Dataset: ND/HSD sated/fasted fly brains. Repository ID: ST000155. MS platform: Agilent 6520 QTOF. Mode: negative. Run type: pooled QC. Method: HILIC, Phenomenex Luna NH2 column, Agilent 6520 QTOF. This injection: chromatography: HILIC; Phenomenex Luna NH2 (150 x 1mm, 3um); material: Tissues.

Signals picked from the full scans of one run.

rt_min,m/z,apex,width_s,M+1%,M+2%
1.55,623.572,4.0e4,5,-,-
1.55,651.604,3.3e4,5,49,15
1.55,624.567,2.7e4,8,34,-
1.55,637.587,8.5e3,7,49,16
1.55,596.534,8.4e3,11,-,-
1.56,595.540,1.4e4,6,-,-
1.56,609.556,8.6e3,9,-,-
1.56,581.524,3.5e3,10,-,-
1.56,597.520,3.1e3,12,-,-
1.58,681.296,7.5e3,10,39,12
1.60,423.326,8.0e3,8,34,-
1.61,580.338,4.6e3,10,43,-
1.63,695.311,5.0e4,10,39,12
1.63,627.556,1.1e4,9,56,42
1.63,564.343,8.8e3,12,37,-
1.63,339.232,7.7e3,11,-,-
1.63,610.551,6.3e3,11,-,-
1.63,626.560,5.0e3,11,-,-
1.63,582.519,3.4e3,10,38,30
1.65,600.517,1.8e4,8,61,47
1.65,599.527,1.3e4,9,-,-
1.65,572.485,8.8e3,8,53,58
1.65,571.496,6.6e3,8,-,-
1.65,671.266,4.6e3,9,38,39
1.68,205.159,9.3e3,8,19,-
1.68,564.540,6.2e3,8,39,21
1.68,278.248,4.5e3,9,-,-
1.68,536.508,4.1e3,6,30,18
1.68,563.551,4.0e3,7,-,-
1.70,280.264,4.2e4,6,21,-
1.70,336.326,7.8e3,6,28,-
1.70,340.283,5.5e3,7,-,-
1.70,413.292,5.0e3,9,34,-
1.70,157.123,5.0e3,13,10,-
1.70,426.357,4.9e3,10,33,-
1.70,415.305,3.2e3,10,30,-
1.70,282.277,3.1e3,7,-,-
1.70,402.317,3.0e3,5,-,-
1.71,59.015,2.9e4,10,3,-
1.71,278.249,6.3e3,8,-,-
1.71,186.113,5.9e3,9,13,-
1.71,387.272,4.4e3,9,29,-
1.71,296.258,3.9e3,9,16,-
1.73,473.218,9.4e3,7,29,7
1.73,323.233,4.2e3,9,32,-
1.73,377.221,4.1e3,7,-,-
1.73,294.242,3.7e3,6,23,-
1.73,296.260,3.5e3,6,-,-
1.75,844.605,2.8e4,6,43,-
1.75,445.188,2.4e4,7,28,-
1.75,354.264,1.6e4,7,24,-
1.75,341.246,6.4e3,9,-,-
1.75,332.232,3.9e3,7,30,-
1.75,828.577,3.6e3,8,63,-
1.76,816.576,4.9e4,6,48,-
1.76,818.590,4.1e4,5,44,20
1.76,842.591,3.8e4,5,48,-
1.76,356.280,2.5e4,5,22,8
1.76,840.576,2.3e4,6,50,-
1.76,790.560,1.8e4,5,47,-
1.76,814.561,1.4e4,5,46,-
1.76,792.573,8.9e3,5,41,14
1.76,802.560,4.2e3,8,56,-
1.76,838.560,3.8e3,6,50,-
1.76,804.576,3.6e3,8,62,-
1.76,830.599,3.6e3,6,53,-
1.78,738.507,1.7e4,12,43,-
1.78,712.491,8.8e3,13,46,-
1.78,788.545,6.3e3,5,48,-
1.78,736.492,4.3e3,4,-,-
1.78,374.290,3.5e3,8,-,-
1.78,764.540,3.1e3,8,30,34
1.78,370.259,3.0e3,5,-,-
1.80,342.262,3.7e3,7,-,-
1.81,217.002,7.1e4,8,7,2
1.81,201.025,1.1e4,7,23,-
1.81,141.016,5.5e3,7,-,-
1.81,374.992,5.2e3,6,-,-
1.83,202.989,7.9e3,10,-,-
1.83,431.172,3.4e3,36,26,-
1.83,173.011,3.1e3,9,-,-
1.85,659.511,6.6e3,25,46,-
1.85,340.250,3.3e3,8,-,-
1.86,741.526,1.1e4,37,-,-
1.86,681.297,6.1e3,16,-,-
1.88,966.001,2.7e4,22,23,4
1.90,695.311,2.2e4,31,-,-
1.90,573.489,3.7e3,34,-,-
1.91,599.526,1.0e4,37,-,-
1.91,423.326,4.9e3,31,-,-
1.91,539.253,3.6e3,12,-,-
1.93,627.557,9.5e3,36,52,-
1.93,623.572,5.5e3,41,-,-
1.93,651.603,4.6e3,42,53,-
1.93,626.553,4.1e3,31,-,-
1.95,375.167,4.4e3,16,-,-
2.01,347.134,1.3e4,21,19,-
2.06,602.519,6.9e3,34,-,-
2.06,564.540,4.5e3,26,37,-
2.08,563.550,3.5e3,24,-,-
2.10,687.544,1.1e4,32,49,-
2.13,280.264,3.5e4,26,22,-
2.13,740.523,2.3e4,37,-,-
2.13,601.521,7.9e3,35,-,-
2.13,689.554,3.6e3,32,-,-
2.13,756.588,3.1e3,31,56,-
2.15,742.538,3.5e4,36,46,-
2.15,714.507,1.5e4,37,45,-
2.15,716.523,1.4e4,36,44,-
2.15,278.248,5.1e3,26,-,-
2.15,340.269,3.4e3,10,-,-
2.16,421.148,3.7e3,35,-,-
2.16,574.488,3.6e3,33,33,18
2.18,728.559,4.4e4,32,43,20
2.18,726.544,2.8e4,34,47,-
2.18,600.517,1.4e4,35,-,-
2.18,336.327,4.0e3,25,-,-
2.20,671.266,3.4e3,31,-,-
2.23,571.495,4.5e3,39,-,-
2.23,702.543,3.3e3,32,-,-
2.25,572.485,6.4e3,33,-,-
2.31,205.159,6.6e3,38,19,-
2.48,280.264,2.3e4,11,-,-
2.50,688.533,3.4e3,12,-,-
2.50,564.540,3.0e3,18,-,-
2.51,172.957,1.6e4,19,-,-
2.51,687.543,6.9e3,19,-,-
2.51,293.890,6.0e3,18,-,-
2.51,371.867,3.0e3,17,-,-
2.53,232.924,3.0e4,18,-,-
2.53,564.343,2.8e4,15,42,-
2.53,151.039,6.9e3,18,-,-
2.53,294.889,4.8e3,18,-,-
2.53,659.513,4.1e3,17,48,-
2.53,207.069,3.4e3,20,-,-
2.55,352.857,8.6e3,17,-,-
2.55,154.947,8.5e3,18,-,-
2.55,233.923,5.6e3,17,-,-
2.55,523.109,4.4e3,14,38,-
2.55,234.922,4.1e3,17,-,-
2.55,430.834,3.6e3,18,-,-
2.56,370.867,1.1e4,17,-,-
2.60,999.920,1.4e4,38,-,-
2.60,1001.919,1.3e4,37,-,-
2.60,310.901,1.2e4,18,-,-
2.60,119.036,1.2e4,26,-,-
2.61,292.891,2.8e4,18,-,-
2.65,982.995,7.6e3,25,-,-
2.65,157.123,6.4e3,20,-,-
2.66,255.232,9.3e3,20,-,-
2.66,283.264,6.8e3,20,25,-
2.66,956.974,3.7e3,26,-,-
2.66,412.824,3.4e3,19,-,-
2.66,1041.040,3.2e3,32,26,-
2.68,336.898,5.1e3,15,22,-
2.68,274.880,3.5e3,17,-,-
2.71,955.971,1.6e4,24,-,-
2.71,957.969,5.3e3,24,23,-
2.71,143.107,4.4e3,18,10,-
2.71,171.138,4.1e3,20,-,-
2.75,360.192,3.6e3,4,-,-
2.76,996.011,1.1e4,22,-,-
2.76,437.341,3.0e3,3,-,-
2.78,816.575,3.8e4,5,51,-
2.78,818.590,3.1e4,5,44,22
2.78,580.339,2.9e4,3,41,-
2.78,842.591,2.4e4,5,49,-
2.78,844.606,1.7e4,5,45,-
2.78,790.559,1.5e4,5,46,-
2.78,840.576,1.5e4,5,54,-
2.78,814.560,9.5e3,5,53,-
2.78,792.571,7.8e3,5,43,18
2.78,596.333,5.8e3,3,34,11
2.78,788.543,5.6e3,5,44,-
2.78,473.305,5.3e3,4,37,-
2.78,804.569,3.7e3,5,-,-
2.78,802.559,3.5e3,4,53,-
2.80,736.491,4.9e4,7,45,-
2.80,720.498,1.0e4,5,42,-
2.80,734.476,7.4e3,5,50,-
2.81,740.523,6.1e5,6,43,-
2.81,714.508,4.0e5,5,41,-
2.81,738.508,3.0e5,6,43,-
2.81,712.492,1.6e5,6,41,-
2.81,686.476,2.0e4,5,-,-
2.81,698.511,8.8e3,6,45,-
2.81,710.475,8.2e3,6,42,-
2.81,722.510,5.6e3,6,40,-
2.81,176.070,5.6e3,6,-,-
2.81,724.525,5.5e3,6,41,-
2.81,277.216,3.4e3,7,-,-
2.83,742.539,8.4e5,6,43,23
2.83,728.559,6.4e5,5,43,18
2.83,726.544,4.8e5,6,46,-
2.83,716.523,3.3e5,5,39,13
2.83,754.574,2.0e4,6,52,-
2.83,700.525,1.4e4,6,44,-
2.83,279.232,7.6e3,6,-,-
2.83,768.552,4.9e3,7,45,-
2.85,702.542,4.1e4,6,41,13
2.85,756.589,2.5e4,6,45,21
2.85,770.567,7.8e3,8,45,-
2.85,578.345,7.8e3,7,37,-
2.86,552.328,7.4e3,6,30,-
2.86,554.344,4.6e3,6,32,-
2.88,687.544,1.7e5,7,43,27
2.90,661.525,2.3e4,8,33,9
2.91,659.513,7.5e4,8,39,-
2.91,685.528,1.2e4,9,53,-
2.95,657.497,1.5e4,9,42,-
2.96,631.482,2.1e4,9,39,29
3.11,281.248,3.0e3,13,30,-
3.13,478.293,6.9e4,11,26,-
3.13,480.308,2.6e4,9,25,6
3.15,466.330,1.4e4,10,28,7
3.16,476.277,7.2e4,11,24,-
3.16,279.232,3.0e3,12,-,-
3.20,474.262,1.7e4,13,28,-
3.23,452.277,1.9e4,12,25,-
3.25,450.262,3.9e4,13,24,-
3.25,327.265,7.5e3,11,22,-
3.31,715.528,3.5e3,30,-,-
3.41,279.038,3.0e3,28,-,-
3.73,715.519,3.0e3,58,-,-
4.13,217.003,4.0e3,91,-,-
4.20,583.366,6.6e3,14,41,14
4.31,555.335,7.7e3,12,39,13
4.43,217.008,3.6e3,20,-,-
4.45,451.451,5.5e3,19,34,-
4.61,423.420,9.2e3,18,40,-
4.68,409.404,3.4e3,16,-,-
4.68,217.012,3.1e3,18,-,-
4.78,395.389,1.6e4,17,29,7
4.91,393.373,8.5e3,18,31,-
4.93,381.373,5.3e3,17,40,-
5.03,367.358,5.8e4,17,27,4
5.03,463.346,3.5e3,16,27,-
5.05,547.421,8.2e3,18,32,-
5.15,310.150,5.6e3,48,-,-
5.18,130.087,3.5e4,59,-,-
5.18,283.029,3.6e3,47,-,-
5.20,353.342,5.6e3,15,25,-
5.20,217.021,4.3e3,32,-,-
5.26,367.105,5.3e3,41,18,-
5.26,131.090,3.2e3,51,-,-
5.33,339.326,5.6e4,16,23,3
5.33,519.389,5.0e3,18,-,-
5.35,804.398,3.6e3,12,39,20
5.35,435.314,3.4e3,17,33,15
5.36,786.564,2.4e4,14,47,22
5.40,784.549,1.7e4,13,50,-
5.41,800.544,2.7e4,14,47,-
5.45,798.528,1.9e4,13,45,-
5.45,217.023,4.5e3,31,-,-
5.50,796.512,7.4e3,12,54,-
5.50,489.277,3.2e3,12,-,-
5.53,774.528,9.4e3,13,55,22
5.55,772.512,1.0e4,13,44,-
5.58,770.498,4.0e3,12,42,-
5.60,215.032,1.1e4,68,-,-
5.66,311.295,2.0e4,16,23,2
5.68,165.074,3.0e3,31,-,-
5.75,309.279,4.2e3,17,26,-
5.75,172.957,3.9e3,169,-,-
5.75,473.282,3.0e3,16,-,-
5.80,164.071,2.2e4,37,-,-
5.81,212.089,3.0e3,57,-,-
5.88,344.135,1.0e4,26,20,6
5.88,297.279,4.2e3,18,25,-
5.93,1040.038,8.7e3,79,-,-
5.95,246.074,4.9e3,39,-,-
5.96,421.226,1.2e4,11,23,9
6.03,463.327,2.4e4,19,29,-
6.03,465.310,7.7e3,12,36,13
6.06,485.283,2.9e5,12,30,5
6.06,379.252,2.0e4,17,29,-
6.06,321.211,7.3e3,12,19,-
6.08,589.518,1.1e4,12,37,9
6.08,352.253,3.2e3,23,-,-
6.10,283.265,6.2e5,17,19,2
6.10,495.335,4.4e3,20,35,-
6.10,567.285,4.2e3,13,40,-
6.11,365.268,7.7e4,18,22,4
6.11,447.271,2.2e4,19,24,-
6.11,377.236,6.1e3,18,-,-
6.13,351.251,1.4e4,23,-,-
6.13,433.254,4.5e3,27,28,-
6.15,587.502,7.8e3,12,42,-
6.15,509.349,4.5e3,18,36,-
6.16,179.056,1.3e4,31,-,-
6.16,461.311,1.1e4,14,27,-
6.16,529.273,9.3e3,17,30,6
6.16,611.276,4.0e3,21,31,-
6.18,281.249,2.3e5,17,20,-
6.18,363.252,3.4e4,18,26,-
6.18,89.025,6.4e3,29,-,-
6.20,585.486,3.2e3,13,36,-
6.21,445.254,1.1e4,17,27,-
6.21,119.036,9.9e3,90,-,-
6.21,203.082,8.9e3,35,16,-
6.21,337.207,8.0e3,6,25,15
6.21,349.236,5.8e3,19,26,-
6.21,527.259,5.1e3,17,31,-
6.21,307.195,4.0e3,12,20,13
6.21,296.134,3.5e3,14,-,-
6.26,328.107,1.0e4,25,15,8
6.26,381.234,6.9e3,11,27,-
6.26,425.258,4.4e3,12,-,-
6.26,459.295,4.3e3,17,-,-
6.30,347.219,3.4e3,16,-,-
6.31,269.248,2.6e4,17,18,-
6.35,279.233,1.4e5,16,21,-
6.36,361.236,2.9e4,16,25,-
6.38,443.239,1.1e4,15,30,-
6.40,293.179,2.9e4,11,17,8
6.40,607.245,3.1e3,16,-,-
6.40,375.204,3.0e3,8,-,-
6.41,525.242,5.3e3,17,-,-
6.43,267.233,6.8e3,15,23,-
6.45,435.295,3.9e3,14,-,-
6.46,395.389,3.4e3,12,32,-
6.48,773.531,9.4e3,12,40,15
6.48,323.218,9.1e3,21,19,-
6.50,277.217,4.2e4,16,21,-
6.50,771.517,2.1e4,11,47,-
6.50,359.220,8.9e3,16,-,-
6.50,502.245,5.5e3,18,-,-
6.50,982.998,4.8e3,186,-,-
6.50,426.265,4.2e3,16,32,-
6.51,255.233,4.8e5,16,17,2
6.51,419.238,3.6e4,17,22,-
6.51,309.174,1.3e4,10,17,-
6.51,583.244,1.3e4,19,28,-
6.51,353.202,1.1e4,10,17,8
6.51,351.224,1.0e4,11,22,-
6.51,533.455,6.4e3,11,34,-
6.51,405.223,5.0e3,25,20,-
6.51,853.521,3.1e3,11,51,-
6.53,337.236,9.2e4,16,20,-
6.53,769.502,1.2e4,11,47,-
6.53,955.971,8.2e3,186,-,-
6.53,397.226,6.5e3,10,-,-
6.53,747.250,4.3e3,20,-,-
6.53,569.229,3.4e3,20,31,-
6.55,501.242,2.1e4,18,-,-
6.55,747.515,8.3e3,12,36,14
6.55,665.248,7.0e3,19,31,-
6.56,745.503,1.9e4,11,41,-
6.56,441.244,4.8e3,5,29,-
6.56,487.227,4.4e3,22,23,-
6.56,748.518,3.1e3,11,39,-
6.60,743.488,6.8e3,11,46,-
6.60,279.163,4.1e3,12,-,-
6.60,349.209,3.3e3,11,-,-
6.61,339.202,1.5e4,9,23,8
6.61,417.223,1.1e4,16,28,-
6.61,999.921,8.7e3,299,-,-
6.61,957.970,3.0e3,162,-,-
6.63,253.217,1.1e5,16,18,-
6.63,1040.038,7.7e3,217,32,-
6.63,996.011,5.1e3,61,-,-
6.63,719.486,4.8e3,11,38,27
6.65,265.147,6.6e4,8,16,6
6.65,335.220,2.5e4,17,21,-
6.65,148.043,1.7e4,55,-,-
6.65,499.226,6.5e3,17,28,-
6.65,347.150,6.5e3,8,20,-
6.65,444.083,4.2e3,48,-,-
6.65,581.229,4.1e3,17,32,-
6.66,230.046,2.3e4,47,-,-
6.68,476.055,7.1e3,42,-,-
6.70,325.184,6.6e4,8,21,8
6.70,407.187,9.3e3,9,23,13
6.70,640.061,3.8e3,41,25,-
6.70,489.191,3.7e3,8,37,-
6.71,241.217,1.6e4,19,20,-
6.71,558.058,4.9e3,41,-,-
6.73,303.199,1.4e4,8,20,-
6.75,393.172,8.8e3,8,25,11
6.75,394.052,7.8e3,47,19,11
6.76,311.168,6.0e4,8,21,7
6.76,475.177,4.1e3,8,-,-
6.78,362.081,3.8e3,50,-,-
6.80,312.049,6.7e3,47,14,-
6.81,297.152,2.5e4,7,20,8
6.81,198.074,9.6e3,54,11,-
6.81,379.156,4.1e3,8,31,-
6.83,275.168,3.0e4,7,17,-
6.83,116.072,8.8e3,62,11,-
6.83,357.171,5.9e3,8,18,-
6.86,556.217,4.3e3,41,-,-
6.91,392.210,7.1e3,41,-,-
6.96,227.201,2.9e5,40,15,2
6.96,309.205,7.6e4,41,-,-
6.96,801.222,4.3e3,42,-,-
6.98,391.207,3.4e4,40,-,-
6.98,473.210,2.3e4,40,25,-
6.98,555.213,1.6e4,41,-,-
6.98,637.216,1.0e4,41,-,-
6.98,459.195,4.4e3,40,26,-
